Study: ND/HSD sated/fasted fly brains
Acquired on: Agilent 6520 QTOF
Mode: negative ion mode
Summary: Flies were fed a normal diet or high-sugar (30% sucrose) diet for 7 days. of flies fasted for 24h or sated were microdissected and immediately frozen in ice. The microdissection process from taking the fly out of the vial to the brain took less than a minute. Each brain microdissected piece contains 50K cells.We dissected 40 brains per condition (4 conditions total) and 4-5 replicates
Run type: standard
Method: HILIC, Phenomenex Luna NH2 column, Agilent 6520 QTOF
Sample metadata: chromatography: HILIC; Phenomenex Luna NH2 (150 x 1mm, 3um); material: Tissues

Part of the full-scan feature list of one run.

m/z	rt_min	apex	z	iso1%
306.992	23.98	7.5e2	-	-
800.052	23.98	6.3e2	-	-
505.997	23.98	5.8e2	-	-
818.066	24.00	1.0e3	-	-
426.542	24.00	7.7e2	-	-
761.081	24.00	6.5e2	-	-
622.969	24.00	5.8e2	-	-
786.032	24.00	5.4e2	-	-
285.047	24.01	9.1e2	-	-
816.078	24.01	8.7e2	-	-
285.090	24.01	6.6e2	-	-
501.527	24.01	6.3e2	-	-
380.036	24.01	6.3e2	-	-
389.048	24.05	1.4e3	-	-
854.075	24.05	7.0e2	-	-
908.057	24.05	6.2e2	-	-
456.525	24.05	5.7e2	-	-
378.528	24.06	1.1e3	-	-
415.539	24.06	9.9e2	-	-
522.518	24.06	7.3e2	-	-
440.025	24.06	6.2e2	-	-
482.533	24.08	1.1e3	-	-
243.485	24.08	1.1e3	-	-
788.114	24.08	7.4e2	-	-
580.981	24.10	8.4e2	-	-
462.522	24.10	8.3e2	-	-
192.990	24.10	7.1e2	-	-
1032.008	24.10	6.3e2	-	-
464.524	24.10	5.8e2	-	-
1086.001	24.10	5.8e2	-	-
513.516	24.11	1.5e3	-	-
157.123	24.11	1.3e3	-	-
337.018	24.11	1.0e3	-	-
427.028	24.11	8.7e2	-	-
1025.043	24.11	8.2e2	-	-
1050.033	24.11	7.1e2	-	-
1062.016	24.11	5.9e2	-	-
1042.042	24.11	5.7e2	-	-
580.491	24.13	1.7e3	-	-
254.698	24.13	1.6e3	-	-
